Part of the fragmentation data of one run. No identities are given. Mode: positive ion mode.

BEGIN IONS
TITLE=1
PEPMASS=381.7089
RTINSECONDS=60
91.054 11
110.074 10
119.049 13
129.102 34
136.075 100
137.073 13
147.042 18
181.096 50
207.114 12
215.137 54
216.140 15
239.112 15
239.146 28
240.098 11
240.134 33
249.162 9
257.161 13
270.142 12
292.127 43
343.233 13
380.191 33
381.710 48
END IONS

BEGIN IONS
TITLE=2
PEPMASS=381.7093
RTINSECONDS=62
129.101 16
136.074 21
137.083 10
156.078 31
181.092 17
205.117 9
207.111 37
208.109 10
211.145 21
215.134 37
235.103 19
239.151 10
240.136 12
247.102 9
257.117 13
257.161 10
270.144 17
292.100 16
292.129 15
295.128 11
343.225 12
380.188 100
END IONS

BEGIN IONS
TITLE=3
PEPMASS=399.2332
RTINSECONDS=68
84.082 2
130.084 2
158.088 7
173.096 2
175.120 11
188.069 20
189.074 5
197.128 9
205.095 15
206.106 2
213.129 2
225.115 5
230.109 2
251.153 2
269.123 2
271.176 4
286.145 2
311.199 3
332.133 2
364.167 2
382.216 2
399.231 100
END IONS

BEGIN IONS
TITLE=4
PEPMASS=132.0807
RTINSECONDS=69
86.096 14
105.063 3
113.965 4
130.061 3
132.078 100
END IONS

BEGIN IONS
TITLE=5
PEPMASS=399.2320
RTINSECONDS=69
95.064 1
116.069 5
129.067 2
158.088 7
159.096 3
175.119 16
185.085 2
187.110 3
188.068 23
189.073 3
197.126 10
198.133 2
205.095 14
206.105 2
213.120 2
230.104 3
235.089 2
271.176 4
311.216 3
332.151 3
337.200 2
399.232 100
END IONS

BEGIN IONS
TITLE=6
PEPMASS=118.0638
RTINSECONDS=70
91.055 6
118.064 100
END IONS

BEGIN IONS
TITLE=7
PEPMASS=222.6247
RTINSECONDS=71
84.043 30
115.084 100
116.067 29
120.081 39
129.054 30
129.099 22
130.049 70
131.051 32
159.075 29
173.093 32
173.128 81
175.112 45
176.084 50
177.099 51
185.105 59
192.131 38
201.117 68
213.082 77
213.113 37
214.134 32
216.073 31
221.094 29
END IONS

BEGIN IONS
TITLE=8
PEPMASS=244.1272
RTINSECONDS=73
86.085 8
87.043 9
102.046 11
110.073 10
112.081 9
120.079 21
122.065 7
129.102 36
132.109 7
142.108 7
146.064 8
147.110 24
171.110 8
171.152 9
181.089 9
189.108 7
209.128 22
217.132 14
226.157 22
228.122 11
242.174 10
244.128 100
END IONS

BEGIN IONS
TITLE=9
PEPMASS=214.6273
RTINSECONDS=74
84.050 29
86.093 100
115.078 26
118.091 24
130.035 50
130.056 85
130.092 22
147.062 28
147.114 65
155.084 25
157.102 25
164.021 24
166.114 31
168.045 23
169.101 34
169.131 25
185.125 37
195.078 27
197.122 36
199.103 37
211.111 22
213.120 61
END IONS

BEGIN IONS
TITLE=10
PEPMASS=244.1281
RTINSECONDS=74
86.099 13
87.099 25
88.044 24
104.051 24
116.071 18
120.070 14
129.105 25
147.077 16
147.116 24
160.096 14
181.092 13
184.091 16
186.133 13
201.130 15
202.169 14
214.157 14
217.057 15
217.129 40
226.157 33
227.153 27
242.178 27
244.125 100
END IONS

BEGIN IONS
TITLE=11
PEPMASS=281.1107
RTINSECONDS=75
106.052 11
114.064 10
120.079 16
130.053 7
136.077 8
166.085 48
167.087 10
172.073 8
175.086 12
188.129 8
190.083 9
200.067 12
201.114 11
221.087 14
234.127 10
235.111 36
236.143 7
246.070 14
262.136 9
263.108 10
279.130 8
281.108 100
END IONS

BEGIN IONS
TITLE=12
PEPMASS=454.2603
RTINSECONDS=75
129.107 5
147.072 7
148.060 6
167.077 5
183.110 8
207.120 5
211.105 16
212.101 6
215.137 63
216.137 10
228.134 26
229.123 11
229.153 48
240.142 6
244.128 100
245.140 10
266.127 7
271.094 5
287.110 5
323.140 7
436.221 10
454.265 72
END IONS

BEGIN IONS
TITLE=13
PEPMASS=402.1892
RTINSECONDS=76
102.055 30
129.103 22
147.076 21
148.059 87
167.081 18
173.089 29
185.124 24
188.070 34
203.101 23
205.099 30
229.115 40
229.149 20
230.113 33
235.094 100
244.124 19
245.072 21
258.145 23
285.158 25
332.132 33
333.142 23
373.170 33
400.225 73
END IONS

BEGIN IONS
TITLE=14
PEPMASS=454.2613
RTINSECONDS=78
120.081 8
130.044 6
147.071 8
169.135 7
180.076 8
183.111 15
185.164 11
211.105 29
215.136 57
228.127 17
229.116 14
229.131 14
229.155 43
230.106 6
240.135 11
244.089 9
244.125 100
245.121 7
266.127 14
323.141 7
436.214 12
454.264 73
END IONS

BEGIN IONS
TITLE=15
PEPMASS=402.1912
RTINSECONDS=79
102.051 23
116.070 23
127.083 24
129.102 29
148.058 79
168.104 23
173.089 34
183.113 31
183.148 45
201.124 39
203.101 32
205.096 28
217.081 36
229.117 30
235.086 54
236.088 37
240.125 23
315.138 23
332.142 100
373.162 27
400.227 62
402.190 58
END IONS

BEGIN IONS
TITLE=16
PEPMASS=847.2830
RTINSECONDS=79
147.076 16
186.091 17
230.109 14
241.081 19
244.127 40
259.095 22
276.118 28
276.143 14
282.113 13
310.104 34
328.112 24
345.140 14
428.249 22
439.131 13
446.200 22
457.145 12
474.185 36
475.187 15
749.295 19
807.998 73
809.023 13
847.286 100
END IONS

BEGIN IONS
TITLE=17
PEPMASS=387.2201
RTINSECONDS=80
102.051 25
112.062 13
116.067 15
159.092 19
169.063 17
173.081 16
183.144 16
187.105 25
188.144 15
203.071 20
203.101 100
204.100 12
205.096 15
213.125 11
218.102 11
229.120 22
269.163 15
271.122 12
274.127 28
385.115 15
385.180 18
385.217 35
END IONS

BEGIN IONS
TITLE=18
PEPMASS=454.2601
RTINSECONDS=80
169.097 9
180.078 18
183.111 13
192.075 8
211.102 19
215.093 12
215.136 45
216.129 10
227.106 11
228.129 32
229.122 21
229.154 52
230.116 14
240.123 11
241.125 8
244.128 100
245.133 9
251.100 11
266.128 8
408.215 8
436.221 10
454.260 59
END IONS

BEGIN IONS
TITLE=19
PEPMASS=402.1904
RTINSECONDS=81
129.102 21
148.059 100
183.149 19
187.112 14
188.068 16
201.122 42
202.124 13
203.099 75
205.096 27
219.097 15
229.113 18
230.117 25
235.093 40
255.133 14
270.182 14
314.130 15
332.145 68
333.147 17
373.167 33
384.170 17
400.160 22
400.236 65
END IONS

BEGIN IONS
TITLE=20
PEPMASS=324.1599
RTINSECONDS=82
106.046 8
110.070 9
112.090 12
131.079 11
142.049 11
153.083 8
157.088 8
166.062 8
170.123 7
174.129 9
174.145 7
183.148 23
191.117 11
200.145 15
209.082 8
213.085 20
227.114 9
229.150 54
272.134 100
289.150 8
296.117 10
307.107 8
END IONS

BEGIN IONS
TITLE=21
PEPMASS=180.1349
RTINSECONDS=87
86.097 56
129.103 100
147.107 10
148.112 20
152.884 6
END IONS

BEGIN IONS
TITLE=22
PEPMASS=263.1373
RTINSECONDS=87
86.095 6
98.059 2
126.054 3
129.100 3
130.085 3
147.112 3
157.103 2
157.132 41
158.135 4
185.129 27
187.112 4
188.069 4
213.119 3
214.092 2
226.156 5
230.153 3
244.078 2
244.113 2
244.163 24
245.166 2
260.193 2
263.136 100
END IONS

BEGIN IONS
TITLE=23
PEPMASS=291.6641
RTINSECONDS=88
84.042 24
118.083 32
119.085 21
129.065 30
129.100 36
130.104 19
132.068 20
156.071 25
159.088 23
169.132 37
185.124 20
188.066 43
201.107 28
215.140 100
219.161 75
240.097 41
240.138 71
247.110 61
254.145 24
260.145 26
275.148 21
283.154 38
END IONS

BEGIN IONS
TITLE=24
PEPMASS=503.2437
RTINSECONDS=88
132.076 25
147.076 15
181.057 15
187.105 29
199.067 12
209.056 11
229.117 16
243.109 87
244.091 19
244.119 38
251.065 12
316.142 16
338.099 14
344.184 24
372.154 40
373.132 11
469.198 15
485.212 12
486.213 16
500.285 13
501.264 25
503.245 100
END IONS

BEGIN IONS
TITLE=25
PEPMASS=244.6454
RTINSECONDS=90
91.055 19
104.052 15
116.069 29
120.080 51
129.104 42
130.086 21
131.111 13
140.053 20
147.081 31
147.110 41
160.067 18
167.081 20
175.123 18
181.106 16
183.109 40
217.054 15
217.129 100
218.136 14
226.132 27
227.094 15
227.140 42
229.117 49
END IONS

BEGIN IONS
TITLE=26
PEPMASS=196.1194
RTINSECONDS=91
120.079 100
121.074 15
129.101 32
148.111 15
149.092 11
163.111 5
166.083 19
167.076 11
169.111 13
169.136 37
174.122 18
178.052 7
183.113 15
194.101 14
END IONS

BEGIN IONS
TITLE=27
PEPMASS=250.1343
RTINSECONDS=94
87.051 6
95.061 6
96.058 5
102.047 6
103.056 7
104.052 18
110.070 40
120.081 100
156.075 28
157.078 7
159.091 6
162.960 7
178.078 7
193.136 6
195.131 8
197.125 7
219.146 39
220.148 16
234.100 7
235.113 15
236.114 7
247.136 29
END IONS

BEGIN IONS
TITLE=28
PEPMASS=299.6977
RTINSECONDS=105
84.073 10
86.097 70
102.057 14
110.069 18
116.067 23
120.059 13
120.081 16
129.103 12
147.114 12
169.099 10
181.095 14
183.146 11
199.178 75
200.130 11
208.107 14
227.173 47
229.152 27
230.107 14
244.164 100
245.163 19
298.088 12
298.145 11
END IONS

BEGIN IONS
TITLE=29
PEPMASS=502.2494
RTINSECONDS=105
187.106 100
189.115 5
199.106 18
215.136 5
226.118 8
227.102 25
229.115 9
240.131 6
242.153 5
244.091 5
244.127 26
245.115 5
298.135 6
301.147 9
316.149 7
331.159 8
344.180 55
345.182 12
385.168 6
484.247 7
500.270 13
502.251 59
END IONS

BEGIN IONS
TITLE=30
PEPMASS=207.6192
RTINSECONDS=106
84.041 40
85.044 10
101.067 11
115.084 45
120.082 11
130.048 100
131.052 19
142.051 13
143.037 9
143.117 62
144.119 8
147.077 21
166.121 50
170.058 9
171.111 28
175.119 8
181.086 10
183.132 9
187.065 11
189.071 14
199.109 25
206.105 9
END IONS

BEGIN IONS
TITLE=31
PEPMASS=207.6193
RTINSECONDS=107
84.043 28
101.066 11
102.051 19
115.085 42
129.101 14
130.047 100
131.053 14
143.117 48
147.068 12
147.083 14
153.099 17
155.064 10
163.060 11
166.127 17
167.126 14
179.116 15
181.098 39
184.143 15
189.070 22
190.075 12
198.124 21
206.104 12
END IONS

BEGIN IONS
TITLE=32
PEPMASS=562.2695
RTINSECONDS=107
157.101 8
173.131 8
197.129 10
207.109 7
215.098 9
215.134 15
244.129 29
245.079 17
245.167 7
249.070 12
322.170 7
331.156 38
343.156 7
344.144 12
429.228 8
455.216 7
510.243 8
546.289 10
559.318 19
560.276 11
560.336 10
562.265 100
END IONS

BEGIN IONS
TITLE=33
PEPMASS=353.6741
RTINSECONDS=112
110.068 45
120.081 41
127.086 83
129.102 47
130.045 28
136.077 35
147.073 28
147.110 35
169.099 37
175.089 100
187.066 45
199.075 43
203.084 76
207.108 41
230.112 30
231.123 28
235.104 77
244.154 38
245.079 33
260.202 43
263.103 32
352.138 51
END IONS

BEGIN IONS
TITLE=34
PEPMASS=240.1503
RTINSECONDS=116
86.096 42
87.099 22
95.056 12
110.071 70
129.103 14
156.075 100
157.069 11
166.060 56
191.123 15
197.126 19
199.177 63
200.186 13
207.129 17
223.162 17
225.021 14
227.174 42
228.166 12
228.176 12
234.121 31
235.116 87
236.125 16
240.151 19
END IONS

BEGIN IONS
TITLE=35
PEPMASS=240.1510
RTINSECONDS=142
86.093 31
110.034 6
110.071 100
111.071 15
116.054 6
132.100 11
175.125 6
178.133 34
179.134 8
192.012 6
192.030 15
193.030 13
194.123 7
206.122 7
216.208 3
221.133 8
223.157 41
224.155 8
225.138 2
END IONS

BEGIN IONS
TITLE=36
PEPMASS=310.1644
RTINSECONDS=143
84.047 6
84.081 8
104.052 100
129.102 9
147.073 11
147.109 8
167.115 7
201.106 9
206.083 8
217.130 24
226.154 9
227.103 8
229.103 7
229.152 8
244.128 12
244.162 91
245.119 14
245.165 16
251.112 9
279.107 12
300.176 6
310.164 13
END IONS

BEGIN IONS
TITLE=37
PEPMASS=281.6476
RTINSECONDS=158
86.099 15
104.050 83
112.079 33
116.069 22
132.102 24
141.059 22
157.094 31
165.086 20
167.098 21
167.137 21
175.105 50
181.090 18
185.091 100
192.040 16
203.098 76
204.102 19
223.156 21
224.154 22
229.148 82
230.144 32
246.129 24
269.059 16
END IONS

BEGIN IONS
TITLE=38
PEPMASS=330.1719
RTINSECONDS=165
84.053 7
86.094 13
102.054 24
116.068 8
120.067 13
129.091 7
130.045 11
143.116 35
148.061 42
167.091 6
171.108 27
185.161 8
213.156 12
217.131 29
227.099 21
240.174 8
245.113 100
246.120 15
247.116 9
268.166 20
316.140 8
316.171 6
END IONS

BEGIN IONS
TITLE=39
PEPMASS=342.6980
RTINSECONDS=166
84.048 9
116.070 14
118.084 13
132.101 26
133.060 14
183.112 27
183.146 19
185.162 15
197.123 11
211.110 35
211.141 12
213.085 59
213.128 15
213.158 27
215.139 32
229.156 28
230.110 87
231.116 16
243.132 100
244.139 15
312.161 10
341.114 12
END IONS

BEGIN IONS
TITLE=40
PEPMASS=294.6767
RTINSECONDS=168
86.095 3
95.061 9
116.024 3
116.069 80
117.068 10
122.070 14
150.068 4
183.147 9
187.050 3
201.118 3
202.094 3
203.098 3
208.083 3
211.142 4
229.123 3
235.153 47
236.153 7
250.157 3
263.079 3
263.149 100
264.148 14
265.162 3
END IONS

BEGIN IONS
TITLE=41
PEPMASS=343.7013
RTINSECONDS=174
116.068 51
120.080 7
156.078 9
169.108 9
180.066 6
183.146 6
186.134 6
197.105 10
211.137 6
213.083 9
213.155 6
214.128 26
215.129 6
229.153 100
230.114 9
230.156 14
243.136 9
249.138 9
253.092 18
310.196 7
311.185 10
326.172 7
END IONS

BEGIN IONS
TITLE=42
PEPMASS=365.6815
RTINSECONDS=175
116.068 15
120.071 7
129.100 13
130.083 9
139.075 8
147.113 17
167.079 91
168.077 8
183.150 9
200.117 11
215.082 20
217.133 47
226.150 10
229.150 22
230.131 7
243.078 10
243.124 10
244.163 100
245.130 16
245.157 11
247.142 11
340.129 18
END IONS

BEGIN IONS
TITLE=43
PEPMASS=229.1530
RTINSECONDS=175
116.071 20
181.096 29
182.115 21
184.060 5
195.104 21
229.151 100
END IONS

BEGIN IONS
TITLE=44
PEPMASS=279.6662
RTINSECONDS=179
86.099 7
103.054 7
120.080 100
121.081 13
166.051 3
166.085 72
167.043 3
167.087 9
169.130 12
171.149 27
180.101 5
182.119 7
183.090 5
183.117 5
195.107 4
197.116 5
199.145 54
200.142 6
201.130 4
252.199 4
263.140 23
265.140 4
END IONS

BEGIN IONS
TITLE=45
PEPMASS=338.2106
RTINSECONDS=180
110.069 10
116.070 100
117.074 20
120.081 12
156.082 9
159.094 9
166.062 25
167.047 12
176.118 15
182.087 12
187.099 11
190.128 9
197.129 9
209.137 14
212.121 9
220.113 19
237.131 82
261.159 9
270.185 10
279.148 10
298.160 9
314.144 9
END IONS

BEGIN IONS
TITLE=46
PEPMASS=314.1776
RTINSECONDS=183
86.076 4
86.096 18
98.057 4
127.090 7
155.078 16
166.094 5
169.132 5
198.143 4
217.132 100
218.135 16
219.147 5
224.135 5
229.085 4
229.151 27
245.128 97
246.131 7
247.130 5
252.126 10
257.135 6
274.146 5
286.173 11
302.149 11
END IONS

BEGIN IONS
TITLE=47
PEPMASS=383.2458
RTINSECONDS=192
116.066 13
147.078 27
154.067 11
156.074 12
169.124 12
185.165 61
190.125 14
200.144 14
213.160 40
214.156 10
215.138 17
227.107 22
229.126 11
229.158 37
230.126 15
244.125 100
245.135 13
277.174 13
322.190 28
326.240 13
327.250 12
381.203 15
END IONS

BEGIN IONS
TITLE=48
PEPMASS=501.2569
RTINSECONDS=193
120.080 3
133.062 3
155.081 2
173.129 14
213.086 6
215.136 15
217.133 6
226.118 6
230.111 100
231.109 9
233.125 4
240.161 3
245.116 4
252.132 5
261.119 7
272.155 2
337.219 4
340.160 3
341.161 3
365.213 3
390.179 3
453.238 5
END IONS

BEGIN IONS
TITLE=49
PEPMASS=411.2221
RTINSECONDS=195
84.039 17
116.070 64
118.088 21
155.077 17
167.079 14
169.132 93
170.135 19
195.080 28
197.127 47
199.138 15
212.133 18
213.088 37
213.122 26
215.134 50
216.142 20
229.156 14
241.078 65
244.126 23
272.157 100
367.228 34
385.239 35
409.200 15
END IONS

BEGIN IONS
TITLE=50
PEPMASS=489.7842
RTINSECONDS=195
106.048 5
116.070 35
173.126 25
183.151 6
195.115 5
199.139 13
201.122 14
203.101 31
209.095 5
226.116 21
229.152 67
230.154 10
235.146 5
245.124 8
247.155 8
326.204 100
327.208 16
340.161 32
342.191 7
453.245 20
454.245 7
455.263 5
END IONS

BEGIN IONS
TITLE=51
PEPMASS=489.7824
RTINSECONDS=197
106.050 26
116.072 28
173.127 23
183.148 34
201.120 22
211.141 21
212.145 10
217.128 15
226.117 18
229.153 86
235.138 25
244.130 15
245.127 25
263.137 31
323.131 9
326.203 100
327.205 18
340.155 17
360.190 9
376.215 11
453.243 12
470.256 18
END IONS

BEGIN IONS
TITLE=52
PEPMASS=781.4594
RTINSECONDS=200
185.085 22
187.104 40
201.109 34
212.101 26
213.128 25
217.130 33
229.155 100
230.114 71
230.160 44
231.116 25
244.129 58
245.127 30
247.113 40
297.088 22
297.149 24
341.194 19
431.250 26
440.244 24
531.306 35
693.994 31
779.363 20
779.422 23
END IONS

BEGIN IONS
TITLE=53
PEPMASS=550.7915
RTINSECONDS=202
116.069 6
136.074 6
155.079 4
183.146 10
195.113 4
213.087 11
217.131 8
229.151 8
230.111 100
231.111 16
235.142 16
245.125 14
252.132 11
263.138 17
264.141 4
326.208 5
337.223 14
360.183 4
365.215 10
366.220 4
399.201 4
507.257 6
END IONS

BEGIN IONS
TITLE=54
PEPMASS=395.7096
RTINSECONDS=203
86.098 32
116.063 8
120.083 20
136.071 9
170.137 9
197.128 13
217.133 24
223.152 8
229.153 100
230.155 8
233.127 16
237.132 19
239.069 8
245.094 8
245.128 19
261.122 38
286.168 7
318.145 9
350.207 8
350.220 7
383.222 8
390.175 8
END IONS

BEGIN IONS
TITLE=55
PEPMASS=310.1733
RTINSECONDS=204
165.102 77
181.068 14
193.089 9
194.059 4
195.117 18
196.093 11
201.091 19
201.123 17
221.086 20
229.136 12
235.090 11
237.167 13
247.170 19
248.149 14
261.841 4
288.143 18
295.168 11
301.173 12
310.171 100
END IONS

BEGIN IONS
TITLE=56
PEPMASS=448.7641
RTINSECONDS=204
116.071 100
148.061 24
167.063 24
171.145 68
199.111 17
199.146 38
205.096 40
215.140 28
217.133 17
222.123 34
224.121 18
227.090 18
230.113 24
244.136 20
245.125 33
250.119 47
251.142 32
279.144 21
284.123 18
342.188 56
343.185 16
428.223 18
END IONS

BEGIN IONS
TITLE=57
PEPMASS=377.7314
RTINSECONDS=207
116.076 13
120.080 19
177.067 13
195.156 19
197.126 26
217.130 17
225.170 24
227.157 13
229.151 100
230.161 35
235.111 12
237.176 12
254.203 16
263.102 15
282.187 40
283.188 10
284.142 11
296.192 21
312.188 10
360.198 11
376.185 12
376.226 18
END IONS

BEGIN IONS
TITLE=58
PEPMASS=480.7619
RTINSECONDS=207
116.073 7
129.102 8
183.147 32
185.161 10
211.144 18
215.129 13
217.133 22
226.122 11
227.097 9
229.153 12
234.133 8
235.145 19
244.129 100
245.128 28
246.131 11
263.135 11
268.156 7
300.190 8
310.207 12
399.193 14
409.277 7
455.270 8
END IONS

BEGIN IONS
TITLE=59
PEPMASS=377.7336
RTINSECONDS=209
120.068 22
138.045 26
155.079 25
172.137 22
176.072 23
183.147 31
195.119 29
197.127 30
202.111 20
211.140 22
218.136 40
229.156 100
230.159 44
244.163 40
282.185 39
296.141 26
296.195 39
297.200 23
307.080 25
342.220 36
360.182 46
376.219 38
END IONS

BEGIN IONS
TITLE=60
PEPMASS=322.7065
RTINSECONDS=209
112.047 13
116.067 85
117.075 13
150.061 15
151.122 11
162.087 20
178.133 100
179.135 18
180.071 18
183.136 9
189.102 13
207.114 10
211.139 12
234.020 9
246.190 15
258.037 10
289.118 11
291.212 33
302.161 11
319.212 92
321.117 11
321.175 21
END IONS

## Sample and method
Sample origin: Staphylococcus warneri
Mass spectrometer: maXis
Extract: methanol
Material: bacterial culture supernatant extract
Setting: healthy human skin isolate
Medium: Tryptic Soy Broth
Dataset: Staphylococcus healthy skin isolates
Repository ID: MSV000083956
